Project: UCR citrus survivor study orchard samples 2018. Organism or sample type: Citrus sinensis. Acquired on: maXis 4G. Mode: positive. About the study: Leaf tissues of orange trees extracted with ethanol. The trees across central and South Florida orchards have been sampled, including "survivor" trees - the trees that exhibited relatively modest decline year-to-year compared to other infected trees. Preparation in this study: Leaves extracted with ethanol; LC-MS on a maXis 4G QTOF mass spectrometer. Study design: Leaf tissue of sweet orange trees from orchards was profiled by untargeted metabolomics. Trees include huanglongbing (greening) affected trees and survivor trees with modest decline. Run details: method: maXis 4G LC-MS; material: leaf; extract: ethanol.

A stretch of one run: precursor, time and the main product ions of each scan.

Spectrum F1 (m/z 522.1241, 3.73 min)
>50%: m/z 274.0714 / 522.1230
4-15%: m/z 275.0746 / 231.0512 / 259.1006 / 265.0820
<4%: m/z 259.0479 / 260.1004 / 230.0449

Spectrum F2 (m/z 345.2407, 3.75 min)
>50%: m/z 81.0300 / 345.2430
15-50%: m/z 333.0873 / 243.1642 / 276.0481 / 258.0404 / 81.0685 / 261.0275 / 191.0160 / 280.0184

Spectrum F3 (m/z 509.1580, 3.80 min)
>50%: m/z 281.0792 / 251.0690
15-50%: m/z 165.0919 / 299.0907 / 507.2185
4-15%: m/z 282.0823 / 252.0714 / 269.0803
<4%: m/z 300.0916 / 401.1095

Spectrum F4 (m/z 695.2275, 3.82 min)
>50%: m/z 389.1252
15-50%: m/z 331.0817
4-15%: m/z 167.0723 / 390.1278 / 356.0880 / 695.2242 / 137.0613 / 201.0556 / 374.0963 / 207.0641

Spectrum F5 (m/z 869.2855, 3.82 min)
>50%: m/z 783.2468 / 869.2856
15-50%: m/z 784.2527 / 765.2371
4-15%: m/z 586.1633 / 785.2518 / 571.1469 / 207.0687 / 766.2433 / 137.0596

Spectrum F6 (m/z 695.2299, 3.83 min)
>50%: m/z 389.1238
15-50%: m/z 167.0700 / 207.0653 / 137.0599 / 213.0553 / 390.1311 / 331.0795 / 367.1211 / 695.2260 / 353.1057

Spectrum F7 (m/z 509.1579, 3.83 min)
>50%: m/z 281.0797 / 251.0679
15-50%: m/z 507.2180 / 282.0817
4-15%: m/z 289.0570 / 299.0881 / 252.0729 / 165.0932 / 269.0822 / 185.1182

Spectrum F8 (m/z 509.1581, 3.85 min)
>50%: m/z 281.0801 / 251.0677
15-50%: m/z 299.0899 / 282.0799
4-15%: m/z 507.2213 / 252.0713 / 289.0506 / 165.0880 / 269.0825
<4%: m/z 300.0929

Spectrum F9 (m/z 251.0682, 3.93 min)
>50%: m/z 251.0682
4-15%: m/z 144.0793 / 204.0802 / 195.0720 / 184.1481 / 224.1454 / 175.0410
<4%: m/z 185.1351

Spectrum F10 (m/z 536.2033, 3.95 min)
>50%: m/z 536.2061 / 281.0787 / 177.0538 / 259.0951
15-50%: m/z 448.1030 / 272.0549 / 244.0606 / 299.0892
4-15%: m/z 145.0275 / 422.1220

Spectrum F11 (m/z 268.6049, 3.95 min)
>50%: m/z 244.0605 / 177.0554
15-50%: m/z 260.0903 / 202.0409 / 145.0249 / 98.0628 / 229.0863 / 245.0639 / 229.0372 / 196.1296

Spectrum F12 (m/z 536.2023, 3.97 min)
>50%: m/z 281.0788 / 259.0959
15-50%: m/z 536.2067 / 272.0550 / 282.0824 / 177.0539
4-15%: m/z 260.1014 / 376.1506 / 299.0869 / 244.0620

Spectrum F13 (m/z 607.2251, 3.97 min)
>50%: m/z 349.1416
15-50%: m/z 350.1463
4-15%: m/z 207.0646 / 346.2443 / 376.1484 / 376.6556 / 281.0789 / 605.2030 / 410.1357 / 345.2339

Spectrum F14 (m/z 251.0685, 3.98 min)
>50%: m/z 251.0693
15-50%: m/z 238.1026
4-15%: m/z 238.0586 / 208.0906 / 145.1011 / 129.9945 / 184.9821 / 195.0754 / 109.1033 / 169.0470

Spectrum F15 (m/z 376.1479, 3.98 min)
>50%: m/z 376.1476
15-50%: m/z 130.0637
4-15%: m/z 170.0598 / 99.0426
<4%: m/z 345.0747 / 137.0631 / 289.1124 / 284.0933 / 255.1107 / 83.9644

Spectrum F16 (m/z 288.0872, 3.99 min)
>50%: m/z 288.0884 / 273.0615
15-50%: m/z 258.0378 / 229.0857 / 230.0451 / 255.0536
4-15%: m/z 274.0665 / 275.0751 / 266.0733 / 256.0543

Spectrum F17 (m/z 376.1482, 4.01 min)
>50%: m/z 376.1497
15-50%: m/z 130.0659 / 99.0431
4-15%: m/z 116.0696 / 158.9955 / 367.1370 / 229.0865 / 260.0801 / 193.0581 / 277.1354

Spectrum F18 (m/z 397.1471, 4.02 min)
>50%: m/z 397.1470
15-50%: m/z 325.1236
4-15%: m/z 229.0929 / 353.0980 / 395.1180 / 135.1215 / 217.0930
<4%: m/z 208.0446 / 241.0538 / 157.0643

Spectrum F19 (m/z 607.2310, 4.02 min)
>50%: m/z 349.1433
15-50%: m/z 381.0965
4-15%: m/z 345.2387 / 81.0307 / 350.1450 / 346.2400 / 177.0540 / 207.0624 / 127.0395 / 259.0951

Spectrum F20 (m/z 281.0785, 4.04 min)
>50%: m/z 281.0808
4-15%: m/z 196.1112 / 253.7657 / 191.0634 / 275.0546 / 183.0853 / 226.0568 / 238.0478 / 135.1197 / 143.1023

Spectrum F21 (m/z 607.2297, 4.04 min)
>50%: m/z 349.1415 / 381.0934
15-50%: m/z 242.0813 / 350.1458
4-15%: m/z 207.0625 / 382.0992 / 346.2413 / 345.2372 / 366.0733 / 219.1698

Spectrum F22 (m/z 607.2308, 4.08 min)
>50%: m/z 349.1402
15-50%: m/z 242.0813 / 351.0824 / 350.1464
4-15%: m/z 345.2377 / 207.0667 / 346.2423 / 351.1444 / 281.0765 / 175.0368

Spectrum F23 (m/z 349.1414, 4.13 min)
>50%: m/z 349.1426
<4%: m/z 95.0843 / 210.0286 / 225.0791 / 265.1465 / 233.0358 / 205.1885 / 322.1139 / 183.0707 / 347.0834

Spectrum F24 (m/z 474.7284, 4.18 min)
>50%: m/z 474.7289
15-50%: m/z 251.0683 / 229.0880 / 465.7243
4-15%: m/z 460.7362 / 466.2413 / 411.2044 / 466.7225 / 460.2248 / 165.0167

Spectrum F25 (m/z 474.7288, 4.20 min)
>50%: m/z 474.7296
4-15%: m/z 465.7212 / 251.0674 / 229.0844 / 466.2262
<4%: m/z 230.0887 / 459.7224 / 245.1192 / 411.2010 / 460.7259

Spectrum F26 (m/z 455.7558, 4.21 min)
>50%: m/z 229.0855 / 86.0962
4-15%: m/z 230.0914 / 187.0390 / 224.0971 / 175.0388 / 233.1281 / 322.1610 / 339.1761 / 87.1022

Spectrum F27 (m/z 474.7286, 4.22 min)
>50%: m/z 474.7298
15-50%: m/z 251.0685 / 229.0873
4-15%: m/z 465.7189 / 451.7224 / 269.0820 / 411.2025
<4%: m/z 452.2251 / 189.0569 / 230.0856

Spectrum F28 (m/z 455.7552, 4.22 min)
>50%: m/z 229.0858
15-50%: m/z 86.0963 / 230.0879
4-15%: m/z 175.0429 / 187.0402 / 454.1726 / 438.2255 / 341.1768 / 410.2371 / 136.0772

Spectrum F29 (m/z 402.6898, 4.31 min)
>50%: m/z 402.6904
4-15%: m/z 130.0652
<4%: m/z 388.6926 / 380.1799 / 338.6676 / 227.1354 / 282.1357 / 339.1550 / 309.1293 / 221.0530

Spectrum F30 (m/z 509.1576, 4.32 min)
>50%: m/z 281.0786
15-50%: m/z 251.0701 / 507.2184 / 282.0803 / 299.0882
4-15%: m/z 269.0769 / 252.0727 / 491.2262 / 465.2404 / 137.0619

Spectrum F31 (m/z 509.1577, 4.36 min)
>50%: m/z 281.0789
15-50%: m/z 251.0685 / 507.2148 / 299.0887
4-15%: m/z 269.0761 / 282.0802
<4%: m/z 300.0940 / 252.0711 / 283.0776 / 489.2071

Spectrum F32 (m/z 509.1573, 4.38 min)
>50%: m/z 281.0793
15-50%: m/z 251.0680 / 282.0857 / 299.0870
4-15%: m/z 269.0808 / 252.0727 / 289.0501 / 300.0956 / 507.2220 / 259.1039

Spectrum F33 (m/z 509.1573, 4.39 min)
>50%: m/z 281.0772
15-50%: m/z 251.0684 / 282.0807
4-15%: m/z 269.0757 / 289.0506 / 299.0899 / 252.0742 / 507.2180
<4%: m/z 167.0702 / 491.2241

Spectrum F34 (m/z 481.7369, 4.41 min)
>50%: m/z 481.7350
15-50%: m/z 251.0685 / 223.0939
4-15%: m/z 269.0777 / 472.7326 / 467.7380 / 473.2256 / 224.0968 / 466.7301 / 259.0965

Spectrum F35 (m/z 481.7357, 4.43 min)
>50%: m/z 251.0675 / 223.0942 / 481.7378
15-50%: m/z 269.0787 / 371.6714 / 224.0985
4-15%: m/z 252.0708 / 349.6639 / 372.1768 / 259.0990

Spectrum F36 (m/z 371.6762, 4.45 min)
>50%: m/z 371.6776
4-15%: m/z 328.1523 / 340.6624 / 327.1613 / 349.6646 / 285.1386 / 360.0893 / 341.1582
<4%: m/z 299.1407 / 362.6674

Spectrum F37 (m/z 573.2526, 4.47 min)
>50%: m/z 573.2526
4-15%: m/z 345.2420 / 349.1416
<4%: m/z 343.1394 / 243.1740 / 346.2480 / 125.0589 / 81.0312 / 371.6821 / 379.0742

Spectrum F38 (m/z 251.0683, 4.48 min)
>50%: m/z 251.0686
4-15%: m/z 233.1272 / 236.1179
<4%: m/z 229.0858 / 195.0652 / 124.0834 / 121.1030 / 135.0438 / 181.1134 / 240.9800

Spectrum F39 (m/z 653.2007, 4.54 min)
>50%: m/z 395.1094
15-50%: m/z 396.1153
4-15%: m/z 365.0583 / 411.1039
<4%: m/z 397.1114 / 327.1613 / 381.0569

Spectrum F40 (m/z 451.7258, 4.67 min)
>50%: m/z 451.7257
4-15%: m/z 437.7271 / 345.6672 / 402.2110 / 438.2303 / 315.6666
<4%: m/z 229.0867 / 353.1768 / 352.6753 / 137.0596

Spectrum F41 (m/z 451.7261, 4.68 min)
>50%: m/z 451.7259
4-15%: m/z 437.7306
<4%: m/z 438.2297 / 352.6768 / 402.2058 / 402.7140 / 381.1872 / 345.6688 / 281.1387 / 353.1794

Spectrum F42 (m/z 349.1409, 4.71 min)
>50%: m/z 349.1423
15-50%: m/z 194.1188 / 120.0812
4-15%: m/z 195.1182 / 86.0944
<4%: m/z 128.1042 / 121.0831 / 259.0958 / 157.0498 / 135.0777

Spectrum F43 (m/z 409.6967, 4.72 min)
>50%: m/z 409.6978
15-50%: m/z 130.0644
4-15%: m/z 360.1835
<4%: m/z 170.0599 / 345.1717 / 360.6816 / 331.6711 / 374.1838 / 396.2033 / 131.0686

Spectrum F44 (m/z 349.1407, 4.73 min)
>50%: m/z 349.1418 / 194.1169
15-50%: m/z 120.0788 / 197.0436 / 347.1109
4-15%: m/z 128.1056 / 195.1180 / 182.0179 / 135.0814 / 164.0096

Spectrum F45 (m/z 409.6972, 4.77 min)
>50%: m/z 409.6968
15-50%: m/z 130.0640
<4%: m/z 345.1692 / 229.0864 / 387.1238 / 378.1166 / 358.1382 / 367.1899 / 387.1788 / 345.6790

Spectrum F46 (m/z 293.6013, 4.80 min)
>50%: m/z 251.0666
15-50%: m/z 282.0916 / 273.0918 / 252.0751 / 261.0849 / 82.9792
4-15%: m/z 270.0823 / 215.0854 / 237.0872 / 172.0652

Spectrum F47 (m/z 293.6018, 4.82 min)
>50%: m/z 251.0688 / 282.0930
15-50%: m/z 252.0742 / 251.0387
4-15%: m/z 154.0456 / 208.0936 / 229.0719 / 99.0833 / 266.0483 / 209.0886

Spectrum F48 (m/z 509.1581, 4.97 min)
>50%: m/z 281.0798 / 251.0679
4-15%: m/z 299.0874 / 269.0804 / 282.0810 / 252.0762 / 274.0678
<4%: m/z 270.0843 / 267.0356 / 398.1595

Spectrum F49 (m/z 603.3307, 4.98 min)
>50%: m/z 349.1410 / 345.2407
15-50%: m/z 243.1718
4-15%: m/z 327.1618 / 281.0810 / 125.0578 / 346.2442 / 259.1021 / 81.0323 / 350.1499

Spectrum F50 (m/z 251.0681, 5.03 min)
>50%: m/z 251.0706
4-15%: m/z 249.1056 / 219.0396 / 109.0967 / 206.0467 / 164.0264 / 243.0723 / 183.0364 / 188.0769 / 194.7870

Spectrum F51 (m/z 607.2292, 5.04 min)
>50%: m/z 349.1425
15-50%: m/z 350.1433
4-15%: m/z 604.2567 / 345.2423 / 346.2442 / 605.2595 / 281.0790 / 272.0631 / 125.0535 / 243.1695

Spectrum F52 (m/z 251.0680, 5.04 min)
>50%: m/z 251.0684
4-15%: m/z 202.0754 / 203.0669 / 179.0726 / 216.0464 / 219.0380 / 228.0081
<4%: m/z 186.0172 / 223.1285 / 230.0943

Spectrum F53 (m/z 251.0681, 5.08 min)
>50%: m/z 251.0685
15-50%: m/z 228.0445
4-15%: m/z 195.0709 / 249.0632 / 216.0358 / 192.0257 / 206.0725 / 229.0672 / 146.1033 / 249.1449

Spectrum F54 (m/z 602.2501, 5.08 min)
>50%: m/z 602.2510
15-50%: m/z 338.1025 / 177.0552 / 349.1404 / 345.2383
4-15%: m/z 310.1092 / 339.1059 / 243.1713 / 265.1552 / 81.0299

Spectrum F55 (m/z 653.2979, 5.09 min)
>50%: m/z 425.1219
15-50%: m/z 653.3021 / 426.1303 / 427.1354 / 146.0601 / 474.2050 / 281.1668
4-15%: m/z 134.0959 / 428.1399 / 293.1231

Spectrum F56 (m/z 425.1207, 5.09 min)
>50%: m/z 425.1232
4-15%: m/z 410.1033 / 395.0694
<4%: m/z 423.1608 / 259.0952 / 311.0617 / 411.1012 / 367.0843 / 263.0557 / 161.0394

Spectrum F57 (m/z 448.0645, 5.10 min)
>50%: m/z 194.0091
15-50%: m/z 281.0773 / 448.0648
4-15%: m/z 195.0108 / 196.0051 / 165.9771 / 282.0801
<4%: m/z 283.0751 / 136.0197 / 160.0212

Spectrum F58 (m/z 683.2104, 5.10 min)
>50%: m/z 425.1217
15-50%: m/z 426.1311
4-15%: m/z 410.0977 / 354.0986 / 349.1410 / 427.1320
<4%: m/z 395.0779 / 411.1082 / 355.1288 / 404.1068

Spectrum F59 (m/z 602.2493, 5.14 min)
>50%: m/z 602.2507
15-50%: m/z 177.0549 / 345.2378
4-15%: m/z 349.1448 / 310.1059 / 338.1040 / 514.1567 / 324.1211 / 243.1747 / 488.1648

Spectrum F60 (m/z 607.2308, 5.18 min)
>50%: m/z 349.1427
15-50%: m/z 350.1466
4-15%: m/z 281.0812 / 346.2405 / 243.1697 / 351.1476 / 125.0562 / 345.2394 / 604.2693 / 81.0305

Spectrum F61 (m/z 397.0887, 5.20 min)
>50%: m/z 397.0923
4-15%: m/z 386.1044 / 281.0826 / 395.1250 / 219.0817 / 395.2258 / 272.0781 / 137.0591 / 371.4237 / 182.0813

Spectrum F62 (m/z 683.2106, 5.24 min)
>50%: m/z 425.1222
15-50%: m/z 395.0760 / 426.1257
4-15%: m/z 410.0973 / 396.0788 / 427.1287
<4%: m/z 411.1029

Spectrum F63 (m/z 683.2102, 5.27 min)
>50%: m/z 425.1214
15-50%: m/z 395.0762 / 426.1246
4-15%: m/z 410.0966 / 365.0988 / 396.0795
<4%: m/z 335.0592 / 259.0957 / 411.1115 / 427.1324

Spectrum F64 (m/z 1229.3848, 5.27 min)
>50%: m/z 425.1220
15-50%: m/z 827.2515 / 426.1225 / 828.2667 / 395.0684
4-15%: m/z 137.0583 / 403.1494 / 321.1860 / 937.4119 / 844.7123

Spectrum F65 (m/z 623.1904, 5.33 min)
>50%: m/z 365.1008
15-50%: m/z 366.1028
4-15%: m/z 335.0545 / 289.9446 / 282.0788 / 397.0869 / 401.1207 / 367.0905 / 476.0072 / 331.9536

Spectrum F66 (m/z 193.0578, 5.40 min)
>50%: m/z 179.0930 / 151.0632 / 166.0867
15-50%: m/z 134.0595 / 170.0445 / 150.0561 / 167.0941 / 152.0311
4-15%: m/z 179.0488 / 143.0266

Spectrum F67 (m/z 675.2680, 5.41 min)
>50%: m/z 629.2259 / 675.2689 / 630.2267
15-50%: m/z 349.1434 / 497.1830 / 631.2299 / 524.1667 / 498.1878 / 648.2412 / 647.2433

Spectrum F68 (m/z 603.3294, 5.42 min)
>50%: m/z 349.1414
15-50%: m/z 345.2452 / 243.1760 / 281.0754 / 81.0317 / 346.2419
4-15%: m/z 327.1596 / 343.2325 / 282.0819 / 229.0869

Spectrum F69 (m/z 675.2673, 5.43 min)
>50%: m/z 629.2261 / 349.1432 / 675.2670
15-50%: m/z 497.1843 / 630.2294 / 631.2385 / 647.2438 / 350.1432 / 496.1724 / 648.2393

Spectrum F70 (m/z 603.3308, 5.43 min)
>50%: m/z 349.1408 / 345.2406
15-50%: m/z 243.1695 / 346.2450 / 281.0807
4-15%: m/z 125.0576 / 81.0306 / 327.1590 / 350.1422 / 133.1013

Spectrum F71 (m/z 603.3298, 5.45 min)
>50%: m/z 349.1435 / 345.2377
15-50%: m/z 243.1732
4-15%: m/z 327.1657 / 81.0320 / 259.0962 / 350.1482 / 125.0563 / 281.0815 / 395.1123

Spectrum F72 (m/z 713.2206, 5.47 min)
>50%: m/z 455.1315
15-50%: m/z 425.0844 / 456.1342
4-15%: m/z 440.1089 / 426.0855 / 457.1388
<4%: m/z 441.1145

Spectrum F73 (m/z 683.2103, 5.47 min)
>50%: m/z 455.1317
15-50%: m/z 456.1378 / 425.0845 / 440.1083
4-15%: m/z 457.1360 / 441.1111 / 426.0890

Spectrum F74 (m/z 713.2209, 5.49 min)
>50%: m/z 455.1319
15-50%: m/z 456.1360 / 440.1071 / 425.0864
4-15%: m/z 457.1368
<4%: m/z 426.0870 / 441.1125

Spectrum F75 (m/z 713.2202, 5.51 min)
>50%: m/z 455.1306
15-50%: m/z 456.1332 / 425.0882 / 440.1086
4-15%: m/z 710.2451 / 457.1435 / 259.0973 / 81.0690 / 229.0824 / 711.2523

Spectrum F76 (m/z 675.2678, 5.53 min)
>50%: m/z 349.1384 / 633.2554
15-50%: m/z 675.2677 / 634.2698
4-15%: m/z 457.1520 / 573.2323 / 673.2603 / 350.1402 / 575.2424 / 635.2730

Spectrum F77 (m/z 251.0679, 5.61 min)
>50%: m/z 251.0662
4-15%: m/z 249.0501 / 239.0456 / 111.9872 / 186.0779 / 149.1339 / 172.0851 / 151.1045

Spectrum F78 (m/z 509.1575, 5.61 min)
>50%: m/z 281.0803 / 251.0692
15-50%: m/z 299.0890 / 282.0815 / 252.0732
4-15%: m/z 269.0769 / 265.0795 / 387.1118 / 300.0862
<4%: m/z 272.0604

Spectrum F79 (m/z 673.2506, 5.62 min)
>50%: m/z 673.2502 / 349.1396
15-50%: m/z 442.1201 / 628.2135 / 441.1130 / 523.1934 / 345.2406 / 509.1807 / 524.1968 / 646.2255

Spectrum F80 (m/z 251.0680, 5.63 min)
>50%: m/z 251.0671
4-15%: m/z 109.0649 / 225.0204 / 249.0765 / 123.0413 / 195.0726 / 209.1224 / 103.0307 / 207.0796 / 242.0417

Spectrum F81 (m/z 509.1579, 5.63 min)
>50%: m/z 281.0800 / 251.0685
15-50%: m/z 299.0913 / 282.0813
4-15%: m/z 269.0785 / 483.1100 / 259.0990 / 252.0712 / 300.0917
<4%: m/z 140.0686

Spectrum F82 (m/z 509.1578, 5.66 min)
>50%: m/z 281.0783 / 251.0674
15-50%: m/z 299.0869
4-15%: m/z 282.0796 / 269.0775 / 401.1031 / 252.0657 / 140.0677 / 395.1087 / 270.0828

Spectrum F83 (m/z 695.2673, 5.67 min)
>50%: m/z 323.1467 / 395.1102
15-50%: m/z 365.0635
4-15%: m/z 396.1135 / 324.1488 / 380.0857
<4%: m/z 366.0661 / 397.1127 / 325.1507

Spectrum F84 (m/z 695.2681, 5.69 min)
>50%: m/z 323.1469 / 395.1108
4-15%: m/z 324.1499 / 365.0601 / 396.1140 / 441.1170 / 380.0839 / 437.1924 / 397.1133
<4%: m/z 325.1509

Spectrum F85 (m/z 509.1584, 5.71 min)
>50%: m/z 281.0782
15-50%: m/z 251.0684 / 282.0817
4-15%: m/z 299.0925 / 300.0944 / 293.1056 / 260.0998 / 280.1341 / 269.0773 / 267.0990

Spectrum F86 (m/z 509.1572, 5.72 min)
>50%: m/z 281.0787 / 251.0683
15-50%: m/z 299.0909 / 282.0850
4-15%: m/z 269.0792 / 252.0681 / 229.0833 / 259.0921 / 153.0547 / 266.1525

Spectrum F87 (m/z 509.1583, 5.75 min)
>50%: m/z 281.0789
15-50%: m/z 251.0673 / 282.0801
4-15%: m/z 299.0910 / 252.0759 / 269.0841
<4%: m/z 300.0891 / 272.0516 / 322.1035 / 181.0846

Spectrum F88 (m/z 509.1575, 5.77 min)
>50%: m/z 281.0796 / 251.0684
4-15%: m/z 282.0797 / 299.0895 / 269.0807 / 270.0870 / 252.0663 / 229.0894
<4%: m/z 300.1045 / 401.1243

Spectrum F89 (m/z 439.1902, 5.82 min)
>50%: m/z 439.1891
15-50%: m/z 358.1643 / 358.6642
4-15%: m/z 359.1664 / 277.1400 / 293.0606 / 156.0351 / 165.0171 / 191.0227 / 228.0563

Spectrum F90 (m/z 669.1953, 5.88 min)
>50%: m/z 411.1042 / 345.2400 / 441.1194
15-50%: m/z 349.1468 / 412.1046 / 229.0900 / 429.1266 / 259.1006 / 346.2523 / 442.1320

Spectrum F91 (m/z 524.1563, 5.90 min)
>50%: m/z 524.1530
15-50%: m/z 258.0754 / 257.0710 / 265.0847 / 272.0555 / 244.0602 / 273.0627 / 281.0804 / 267.0894
4-15%: m/z 478.1114

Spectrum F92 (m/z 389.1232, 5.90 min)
>50%: m/z 389.1259 / 349.1407
15-50%: m/z 331.0809 / 359.0705 / 356.0919 / 327.1610 / 374.1104 / 313.0701 / 341.0712
4-15%: m/z 342.0752

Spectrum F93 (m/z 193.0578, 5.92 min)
>50%: m/z 170.0384 / 152.0270 / 135.0413 / 149.0627
15-50%: m/z 131.0535 / 150.0176 / 159.0775 / 134.0238 / 161.0934 / 145.1078

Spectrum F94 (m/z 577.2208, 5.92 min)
>50%: m/z 349.1430
15-50%: m/z 316.2846 / 350.1441 / 323.1437
4-15%: m/z 346.2387 / 317.2883 / 575.2867 / 351.1516 / 244.1790 / 345.2399

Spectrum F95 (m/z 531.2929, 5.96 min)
>50%: m/z 531.2923
15-50%: m/z 259.0984 / 367.2472
4-15%: m/z 229.0486 / 187.0394 / 259.0712 / 138.0604 / 471.1074 / 368.2516 / 167.0704

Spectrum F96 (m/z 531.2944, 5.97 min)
>50%: m/z 531.2910
15-50%: m/z 367.2506 / 259.0980
4-15%: m/z 229.0853 / 140.0742 / 374.2319 / 260.0970 / 288.0697 / 490.2084 / 175.8975

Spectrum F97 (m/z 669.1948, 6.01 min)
>50%: m/z 411.1053 / 438.1964 / 437.1950
15-50%: m/z 412.1069 / 439.1975 / 345.2403
4-15%: m/z 441.1209 / 601.2347 / 349.1360 / 442.1299

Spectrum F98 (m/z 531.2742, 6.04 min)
>50%: m/z 119.0850
4-15%: m/z 531.2753 / 263.1277 / 133.0653 / 120.0891 / 397.2011
<4%: m/z 116.0704 / 135.0807 / 91.0537 / 411.1837

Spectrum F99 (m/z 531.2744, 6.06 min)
>50%: m/z 119.0854
15-50%: m/z 263.1278
4-15%: m/z 531.2731 / 133.0635 / 120.0900 / 116.0700 / 91.0545 / 114.0680 / 411.1786
<4%: m/z 111.0430

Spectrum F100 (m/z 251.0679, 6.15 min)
>50%: m/z 251.0715
4-15%: m/z 154.0271 / 163.0214 / 158.9939 / 235.1520 / 153.0521 / 180.0869 / 123.0816 / 159.0466 / 194.0184

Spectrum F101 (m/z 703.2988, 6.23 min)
>50%: m/z 703.2943
15-50%: m/z 497.1781 / 700.3554 / 483.1593 / 658.2681 / 659.2637 / 685.2915 / 498.1859 / 657.2582 / 499.1901

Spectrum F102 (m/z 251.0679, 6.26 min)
>50%: m/z 251.0715
4-15%: m/z 179.1121 / 217.1867 / 236.0697 / 136.1247 / 156.0221 / 129.0667 / 246.9844 / 186.0680 / 232.0302

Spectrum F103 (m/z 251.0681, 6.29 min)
>50%: m/z 251.0714
4-15%: m/z 134.0399 / 121.0632 / 183.1039 / 143.0194 / 179.1778 / 189.0355 / 195.0659 / 233.1173 / 111.1176

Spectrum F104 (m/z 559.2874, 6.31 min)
>50%: m/z 559.2925 / 365.2281
4-15%: m/z 366.2365 / 338.1093 / 147.0430 / 299.1833 / 259.0958 / 518.1879 / 331.1967 / 339.1087

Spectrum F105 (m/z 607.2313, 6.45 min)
>50%: m/z 349.1411
15-50%: m/z 350.1439
4-15%: m/z 281.0830 / 243.1690 / 386.1089 / 338.1082 / 346.2393 / 310.1096 / 125.0576 / 605.3826

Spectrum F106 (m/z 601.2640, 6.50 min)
>50%: m/z 375.2525 / 345.2399 / 601.2614
15-50%: m/z 361.0661 / 281.0807 / 125.0596 / 243.1689 / 249.0025 / 599.2635
4-15%: m/z 104.1057

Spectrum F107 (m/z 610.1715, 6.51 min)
>50%: m/z 349.1415
15-50%: m/z 610.1700 / 272.0558 / 350.1462 / 273.0616
4-15%: m/z 244.0583 / 338.1100 / 323.0895 / 274.0708 / 339.1259

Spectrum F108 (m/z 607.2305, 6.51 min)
>50%: m/z 349.1416
15-50%: m/z 350.1441 / 338.1087 / 273.0621 / 272.0550 / 323.0916 / 274.0677
4-15%: m/z 244.0586 / 339.1165 / 219.0697

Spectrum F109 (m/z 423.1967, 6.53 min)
>50%: m/z 423.1980
15-50%: m/z 165.0189
4-15%: m/z 369.1310 / 421.1589 / 229.0935 / 153.0185 / 403.1587
<4%: m/z 311.0966 / 123.0082 / 223.0949

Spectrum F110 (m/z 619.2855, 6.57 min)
>50%: m/z 619.2788 / 283.0233 / 324.1252
15-50%: m/z 592.1823 / 337.2699 / 325.1232 / 371.9716 / 326.1273 / 486.1787 / 269.2087

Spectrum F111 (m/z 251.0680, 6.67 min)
>50%: m/z 251.0678
4-15%: m/z 249.1495 / 123.0469 / 195.0607 / 129.0080 / 247.0878 / 159.0956 / 216.0532 / 189.0193 / 201.0531

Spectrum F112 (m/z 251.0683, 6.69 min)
>50%: m/z 251.0667
15-50%: m/z 238.0908
4-15%: m/z 204.1051 / 249.1556 / 228.1518 / 119.8360 / 97.9924 / 81.0715 / 189.0082 / 133.0963

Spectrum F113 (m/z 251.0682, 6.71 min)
>50%: m/z 251.0678
15-50%: m/z 212.1137 / 184.0786
4-15%: m/z 229.0462 / 153.0241 / 147.0769 / 109.0989 / 116.0473 / 142.0780 / 195.0682

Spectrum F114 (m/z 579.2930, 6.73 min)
>50%: m/z 349.1415
15-50%: m/z 577.3950 / 350.1441 / 337.2803
4-15%: m/z 323.1460 / 317.0630 / 321.1509 / 155.0120
<4%: m/z 425.6715 / 322.1785

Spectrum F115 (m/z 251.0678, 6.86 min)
>50%: m/z 195.0630 / 193.0816 / 233.0685 / 249.0837 / 249.1155
15-50%: m/z 189.0382 / 110.1024 / 135.1154 / 237.0841 / 220.1911

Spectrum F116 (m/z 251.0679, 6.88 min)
>50%: m/z 251.0662
15-50%: m/z 249.1915
4-15%: m/z 199.0454 / 157.0637 / 110.0853 / 146.0748 / 193.1979 / 170.9127 / 196.0634 / 189.0465

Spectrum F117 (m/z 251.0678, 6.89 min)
>50%: m/z 251.0672
4-15%: m/z 147.0831 / 235.1350 / 238.0842 / 163.0249 / 194.0969 / 195.0686 / 247.1234 / 133.0980 / 134.9955

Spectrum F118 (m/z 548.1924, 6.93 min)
>50%: m/z 548.1956 / 338.1031 / 310.1076
15-50%: m/z 339.1068
4-15%: m/z 280.0567 / 311.1111 / 267.0493 / 500.1387 / 340.1062 / 530.1758
